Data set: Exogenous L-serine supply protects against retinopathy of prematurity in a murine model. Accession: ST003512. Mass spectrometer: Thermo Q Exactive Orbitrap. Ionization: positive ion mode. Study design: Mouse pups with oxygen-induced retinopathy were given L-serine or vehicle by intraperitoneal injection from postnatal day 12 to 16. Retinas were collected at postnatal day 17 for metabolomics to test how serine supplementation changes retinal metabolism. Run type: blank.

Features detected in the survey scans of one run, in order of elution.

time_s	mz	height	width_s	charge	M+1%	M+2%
188	326.253	3.1e4	9	-	-	-
188	89.060	3.0e4	9	-	-	-
188	158.081	2.7e4	8	-	-	-
188	224.083	2.1e4	5	-	-	-
188	201.105	2.1e4	7	-	-	-
188	247.132	1.6e4	11	-	-	-
188	133.086	1.2e4	5	-	-	-
188	150.091	1.1e4	16	-	-	-
188	124.112	9.1e3	7	-	-	-
189	115.075	3.5e4	28	-	-	-
189	113.060	2.9e4	30	-	-	-
189	396.077	2.8e4	10	-	-	-
189	107.071	2.5e4	10	-	-	-
189	213.159	2.3e4	9	-	-	-
189	139.075	2.2e4	34	-	-	-
189	272.258	2.1e4	8	-	-	-
189	212.019	1.9e4	7	-	-	-
189	225.159	1.5e4	7	-	-	-
189	158.096	1.4e4	9	-	-	-
189	186.148	1.4e4	17	-	-	-
189	157.086	1.2e4	25	-	-	-
189	198.148	1.2e4	16	-	-	-
189	245.138	1.0e4	12	-	-	-
189	204.101	9.4e3	7	-	-	-
191	218.955	2.1e4	12	-	-	-
191	174.112	2.1e4	9	-	-	-
191	167.070	1.9e4	11	-	-	-
191	200.094	1.6e4	5	-	-	-
191	253.932	1.3e4	8	-	-	-
191	198.987	1.1e4	14	-	-	-
191	336.895	1.1e4	8	-	-	-
192	231.950	5.3e4	11	-	-	-
192	245.966	4.1e4	11	-	-	-
192	261.977	2.8e4	9	-	-	-
192	255.158	2.8e4	13	-	-	-
192	113.096	2.3e4	9	-	-	-
192	334.898	2.0e4	9	-	-	-
192	247.961	2.0e4	11	-	-	-
192	199.132	1.7e4	17	-	-	-
192	149.013	1.3e4	29	-	-	-
192	220.950	1.1e4	9	-	-	-
192	312.035	8.1e3	7	-	-	-
193	169.086	4.6e4	18	-	-	-
193	230.247	4.6e4	8	-	-	-
193	295.211	2.5e4	8	-	-	-
193	99.044	2.4e4	16	-	-	-
193	201.159	2.0e4	8	-	-	-
193	215.164	1.1e4	7	-	-	-
193	215.138	1.0e4	22	-	-	-
193	243.158	9.9e3	12	-	-	-
193	212.896	9.4e3	8	-	-	-
193	179.092	8.9e3	7	-	-	-
193	473.319	8.9e3	10	-	-	-
193	107.061	7.8e3	12	-	-	-
195	227.127	2.5e4	16	-	-	-
195	142.123	2.4e4	30	-	-	-
195	456.315	2.1e4	7	-	-	-
195	283.237	2.0e4	7	-	-	-
195	164.107	1.0e4	13	-	-	-
195	156.076	9.6e3	8	-	-	-
195	262.164	9.0e3	7	-	-	-
195	151.086	6.9e3	7	-	-	-
196	244.226	4.3e4	9	-	-	-
196	144.951	3.2e4	14	-	-	-
196	211.132	3.1e4	27	-	-	-
196	246.242	2.3e4	9	-	-	-
196	152.016	2.0e4	7	-	-	-
196	241.143	1.4e4	10	-	-	-
196	210.112	1.3e4	7	-	-	-
196	396.915	1.1e4	12	-	-	-
196	246.169	9.9e3	8	-	-	-
196	116.107	9.5e3	17	-	-	-
196	168.065	9.3e3	8	-	-	-
196	151.148	6.9e3	7	-	-	-
197	145.013	4.9e4	20	-	-	-
197	165.091	4.0e4	10	-	-	-
197	154.122	3.7e4	176	-	-	-
197	218.138	2.7e4	9	-	-	-
197	331.189	2.4e4	8	-	-	-
197	147.012	2.1e4	18	-	-	-
197	157.133	1.4e4	9	-	-	-
197	178.097	9.3e3	5	-	-	-
198	203.127	3.0e4	5	-	-	-
198	158.117	2.7e4	17	-	-	-
198	184.133	1.1e4	16	-	-	-
198	257.919	9.4e3	5	-	-	-
198	250.086	7.2e3	8	-	-	-
200	237.169	4.8e4	7	-	-	-
200	99.081	4.0e4	8	-	-	-
200	192.887	3.8e4	17	-	-	-
200	185.128	3.8e4	7	-	-	-
200	398.274	3.7e4	4	-	-	-
200	194.885	3.6e4	24	-	-	-
200	87.045	3.3e4	18	-	-	-
200	324.845	3.0e4	18	-	-	-
200	255.921	3.0e4	8	-	-	-
200	240.231	2.2e4	5	-	-	-
200	131.106	2.2e4	7	-	-	-
200	229.143	1.8e4	24	-	-	-
200	219.899	1.7e4	22	-	-	-
200	221.897	1.6e4	25	-	-	-
200	326.843	1.5e4	14	-	-	-
200	281.195	1.5e4	5	-	-	-
200	270.315	1.5e4	32	-	-	-
200	187.144	1.5e4	18	-	-	-
200	182.117	1.0e4	30	-	-	-
201	144.950	5.3e4	25	-	-	-
201	215.978	4.2e4	8	-	-	-
201	180.174	4.1e4	5	-	-	-
201	151.123	3.8e4	33	-	-	-
201	155.106	3.5e4	18	-	-	-
201	277.179	3.4e4	5	-	-	-
201	325.221	3.4e4	5	-	-	-
201	156.102	2.1e4	24	-	-	-
201	284.330	2.0e4	12	-	-	-
201	201.111	1.8e4	13	-	-	-
201	213.111	1.6e4	14	-	-	-
201	230.139	1.6e4	25	-	-	-
201	227.163	1.6e4	16	-	-	-
201	221.110	1.5e4	8	-	-	-
201	225.110	1.4e4	17	-	-	-
201	136.075	1.3e4	25	-	-	-
201	144.102	1.2e4	34	-	-	-
201	213.148	1.2e4	21	-	-	-
201	168.101	1.1e4	26	-	-	-
201	137.132	1.1e4	8	-	-	-
201	83.050	1.0e4	88	-	-	-
201	166.122	1.0e4	13	-	-	-
202	212.164	5.0e4	7	-	-	-
202	117.106	4.7e4	12	-	-	-
202	240.995	4.4e4	5	-	-	-
202	323.205	4.4e4	4	-	-	-
202	266.172	4.2e4	5	-	-	-
202	198.185	4.0e4	7	-	-	-
202	281.026	3.5e4	7	-	-	-
202	249.024	2.9e4	26	-	-	-
202	185.117	2.5e4	18	-	-	-
202	175.132	2.5e4	9	-	-	-
202	149.096	2.1e4	14	-	-	-
202	169.122	1.9e4	28	-	-	-
202	215.127	1.7e4	9	-	-	-
202	231.170	1.5e4	15	-	-	-
202	223.153	1.4e4	16	-	-	-
202	560.326	1.4e4	11	-	-	-
202	520.330	1.3e4	9	-	-	-
202	273.060	1.3e4	18	-	-	-
202	124.112	1.2e4	29	-	-	-
202	94.066	1.2e4	38	-	-	-
202	245.185	1.2e4	13	-	-	-
202	131.085	1.1e4	12	-	-	-
202	253.143	1.1e4	5	-	-	-
202	152.107	1.1e4	65	-	-	-
202	340.232	1.0e4	9	-	-	-
202	137.059	1.0e4	10	-	-	-
202	200.128	9.7e3	201	-	-	-
202	199.096	8.6e3	38	-	-	-
202	242.283	8.4e3	7	-	-	-
204	172.115	2.6e4	7	-	-	-
204	218.211	2.5e4	12	-	-	-
204	267.179	2.2e4	16	-	-	-
204	180.101	2.1e4	16	-	-	-
204	564.357	1.7e4	6	-	-	-
204	230.174	1.7e4	5	-	-	-
204	476.305	1.4e4	13	-	-	-
204	255.119	1.1e4	15	-	-	-
205	115.087	5.1e4	6	-	-	-
205	149.082	5.1e4	6	-	-	-
205	153.077	5.0e4	9	-	-	-
205	123.067	4.8e4	5	-	-	-
205	170.092	4.6e4	5	-	-	-
205	142.097	4.6e4	8	-	-	-
205	129.066	4.1e4	8	-	-	-
205	163.097	4.1e4	9	-	-	-
205	138.102	4.0e4	5	-	-	-
205	142.061	3.9e4	8	-	-	-
205	89.071	3.7e4	5	-	-	-
205	96.056	3.7e4	8	-	-	-
205	115.050	3.4e4	4	-	-	-
205	111.067	3.2e4	8	-	-	-
205	102.066	3.1e4	6	-	-	-
205	168.113	3.0e4	11	-	-	-
205	127.050	3.0e4	5	-	-	-
205	134.071	2.8e4	8	-	-	-
205	116.082	2.8e4	5	-	-	-
205	141.066	2.7e4	7	-	-	-
205	150.102	2.6e4	5	-	-	-
205	139.086	2.6e4	5	-	-	-
205	150.066	2.5e4	4	-	-	-
205	184.108	2.5e4	6	-	-	-
205	195.087	2.5e4	8	-	-	-
205	148.087	2.4e4	5	-	-	-
205	139.061	2.4e4	5	-	-	-
205	89.035	2.4e4	9	-	-	-
205	155.081	2.0e4	11	-	-	-
205	82.066	2.0e4	16	-	-	-
205	135.066	1.8e4	8	-	-	-
205	172.071	1.7e4	9	-	-	-
205	187.003	1.6e4	21	-	-	-
205	141.102	1.0e4	17	-	-	-
205	131.070	9.7e3	29	-	-	-
205	84.428	8.2e3	89	-	-	-
205	149.071	7.6e3	8	-	-	-
206	125.060	3.1e4	15	-	-	-
206	145.979	2.9e4	505	-	-	-
206	135.101	2.4e4	16	-	-	-
206	315.300	2.0e4	12	-	-	-
206	432.279	1.6e4	15	-	-	-
206	147.977	1.5e4	29	-	-	-
206	518.315	1.3e4	13	-	-	-
206	562.342	1.3e4	16	-	-	-
206	184.060	1.1e4	16	-	-	-
206	207.148	1.1e4	17	-	-	-
206	210.898	1.1e4	18	-	-	-
208	234.917	3.3e4	25	-	-	-
208	123.040	2.2e4	28	-	-	-
208	322.846	2.2e4	9	-	-	-
209	265.164	2.5e4	34	-	-	-
209	97.992	1.9e4	28	-	-	-
209	388.253	1.6e4	29	-	-	-
209	154.086	1.3e4	46	-	-	-
209	540.329	1.1e4	11	-	-	-
209	121.031	9.0e3	41	-	-	-
209	305.923	9.0e3	33	-	-	-
209	148.096	8.7e3	13	-	-	-
210	217.154	3.8e4	48	-	-	-
210	235.060	3.0e4	37	-	-	-
210	85.065	1.4e4	38	-	-	-
210	473.319	1.2e4	11	-	-	-
210	198.148	1.1e4	57	-	-	-
210	143.106	1.1e4	24	-	-	-
210	225.998	9.9e3	8	-	-	-
210	204.043	8.6e3	43	-	-	-
210	385.985	7.9e3	24	-	-	-
210	140.070	7.8e3	140	-	-	-
210	244.092	7.5e3	43	-	-	-
210	106.086	7.3e3	28	-	-	-
210	159.047	6.9e3	28	-	-	-
212	344.227	4.0e4	26	1	13	-
212	140.107	2.2e4	25	-	-	-
212	179.127	2.1e4	24	-	-	-
212	168.992	2.0e4	4	-	-	-
212	128.953	1.2e4	26	-	-	-
212	345.954	1.2e4	12	-	-	-
212	170.081	1.1e4	15	-	-	-
212	156.961	8.3e3	85	-	-	-
212	169.133	8.2e3	30	-	-	-
212	751.565	7.6e3	11	-	-	-
212	361.872	6.5e3	11	-	-	-
212	143.118	6.4e3	11	-	-	-
212	212.089	6.2e3	9	-	-	-
212	364.268	6.0e3	7	-	-	-
213	174.148	2.0e4	32	-	-	-
214	274.935	1.7e4	9	-	-	-
214	157.170	1.5e4	65	-	-	-
214	345.097	1.1e4	21	-	-	-
214	200.933	6.2e3	12	-	-	-
214	142.050	6.1e3	17	-	-	-
216	116.071	3.8e4	22	-	-	-
216	349.909	1.9e4	12	-	-	-
216	268.045	1.1e4	11	-	-	-
216	213.073	8.7e3	24	-	-	-
216	400.895	8.6e3	8	-	-	-
216	231.913	8.5e3	7	-	-	-
217	183.988	3.5e4	14	-	-	-
217	229.914	1.8e4	12	-	-	-
217	103.076	1.7e4	107	-	-	-
217	327.200	1.5e4	24	-	-	-
217	303.996	9.6e3	12	-	-	-
217	135.013	8.8e3	11	-	-	-
217	234.015	8.5e3	12	-	-	-
217	225.126	8.3e3	43	-	-	-
217	144.065	7.2e3	12	-	-	-
217	348.901	7.2e3	9	-	-	-
217	89.108	6.6e3	39	-	-	-
217	159.157	5.7e3	18	-	-	-
218	317.937	2.3e4	12	-	-	-
218	168.033	1.9e4	10	-	-	-
218	207.004	1.5e4	20	-	-	-
218	351.906	1.2e4	7	-	-	-
218	166.985	1.0e4	9	-	-	-
218	184.921	8.6e3	27	-	-	-
218	359.025	8.2e3	79	-	-	-
218	200.073	7.8e3	21	-	-	-
218	245.929	6.9e3	5	-	-	-
221	183.004	3.2e4	17	-	-	-
221	114.069	8.8e3	162	-	-	-
221	342.974	6.5e3	8	-	-	-
221	192.075	6.3e3	13	-	-	-
222	145.013	3.8e4	17	-	-	-
222	319.935	7.4e3	13	-	-	-
222	352.908	6.4e3	63	-	-	-
222	166.107	6.3e3	7	-	-	-
224	104.037	1.1e4	330	-	-	-
224	151.032	6.0e3	5	-	-	-
225	177.102	1.0e4	19	-	-	-
225	222.052	9.8e3	16	-	-	-
225	151.086	8.6e3	63	-	-	-
226	129.102	2.3e4	20	-	-	-
226	152.128	8.7e3	17	-	-	-
226	157.133	7.2e3	17	-	-	-
226	69.045	6.1e3	13	-	-	-
226	160.096	5.7e3	16	-	-	-
227	150.112	6.7e3	30	-	-	-
227	282.051	6.7e3	15	-	-	-
229	198.052	4.1e4	15	-	-	-
229	316.978	2.4e4	124	-	-	-
229	165.113	2.2e4	19	-	-	-
229	591.495	7.3e3	17	-	-	-
229	152.070	5.7e3	35	-	-	-
230	144.951	3.7e4	36	-	-	-
230	240.151	2.6e4	33	-	-	-
230	120.056	2.3e4	13	-	-	-
230	116.064	1.8e4	37	-	-	-
230	113.054	1.2e4	33	-	-	-
230	175.097	6.0e3	5	-	-	-
230	421.334	6.0e3	22	-	-	-
230	751.565	5.8e3	11	-	-	-
230	680.479	5.6e3	13	-	-	-
231	146.948	1.7e4	27	-	-	-
231	241.104	1.2e4	59	-	-	-
231	90.055	9.1e3	41	-	-	-
231	122.060	6.7e3	11	-	-	-
233	145.013	3.6e4	6	-	-	-
233	173.080	6.8e3	51	-	-	-
234	125.096	7.5e3	39	-	-	-
236	256.175	4.3e4	31	-	-	-
236	150.102	6.4e3	13	-	-	-
236	350.075	6.1e3	26	-	-	-
237	181.085	7.3e3	68	-	-	-
237	210.898	7.0e3	11	-	-	-
237	177.127	6.5e3	16	-	-	-
238	376.259	8.9e3	16	-	-	-
238	234.911	5.7e3	14	-	-	-
240	169.097	8.2e3	35	-	-	-
240	342.974	8.1e3	28	-	-	-
240	184.112	6.7e3	27	-	-	-
240	181.071	6.6e3	11	-	-	-
241	393.285	1.2e4	15	-	-	-
241	163.039	1.0e4	31	-	-	-
241	182.138	8.1e3	16	-	-	-
241	171.112	5.9e3	10	-	-	-
241	343.917	5.8e3	12	-	-	-
242	298.096	3.4e4	35	-	-	-
242	209.138	9.2e3	56	-	-	-
242	355.933	6.8e3	32	-	-	-
242	390.963	6.5e3	20	-	-	-
242	274.931	6.1e3	18	-	-	-
242	259.122	6.0e3	19	-	-	-
242	132.077	5.9e3	14	-	-	-
244	145.014	3.9e4	16	-	-	-
244	402.108	7.6e3	23	-	-	-
244	133.031	6.4e3	17	-	-	-
244	140.011	6.3e3	8	-	-	-
244	252.996	5.9e3	35	-	-	-
245	227.175	1.9e4	24	-	-	-
245	515.412	7.2e3	45	-	-	-
245	228.195	7.2e3	65	-	-	-
245	212.896	7.0e3	32	-	-	-
245	163.050	6.6e3	11	-	-	-
245	680.479	6.1e3	12	-	-	-
245	95.050	5.7e3	25	-	-	-
246	133.086	2.2e4	29	-	-	-
246	391.960	2.2e4	104	-	-	-
246	126.055	1.3e4	48	-	-	-
246	208.127	1.1e4	213	-	-	-
246	124.076	1.1e4	61	-	-	-
246	150.026	8.8e3	44	-	-	-
246	179.063	5.9e3	15	-	-	-
248	532.438	1.6e4	146	1	35	-
248	200.073	7.0e3	8	-	-	-
248	235.169	5.7e3	12	-	-	-
249	116.017	1.5e4	13	-	-	-
249	139.061	7.1e3	23	-	-	-
249	139.097	6.9e3	16	-	-	-
249	251.046	6.5e3	21	-	-	-
250	184.107	7.7e3	37	-	-	-
250	135.117	7.6e3	21	-	-	-
250	351.070	6.2e3	13	-	-	-
252	212.149	1.7e4	25	-	-	-
252	149.013	1.5e4	114	-	-	-
252	152.948	7.6e3	51	-	-	-
252	93.070	7.2e3	21	-	-	-
252	150.055	5.8e3	9	-	-	-
253	174.112	9.1e3	82	-	-	-
253	156.149	5.7e3	35	-	-	-
254	353.935	1.6e4	88	-	-	-
254	313.982	8.8e3	39	-	-	-
254	210.898	6.0e3	5	-	-	-
256	209.153	5.9e3	21	-	-	-
257	155.106	2.1e4	28	-	-	-
257	296.978	1.1e4	20	-	-	-
257	321.046	6.7e3	13	-	-	-
258	170.092	5.3e4	5	-	-	-
258	139.098	5.1e4	7	-	-	-
258	131.081	5.1e4	7	-	-	-
258	123.067	4.8e4	5	-	-	-
258	108.056	4.7e4	43	-	-	-
258	99.067	4.6e4	5	-	-	-
258	165.113	4.5e4	250	-	-	-
258	142.097	4.3e4	7	-	-	-
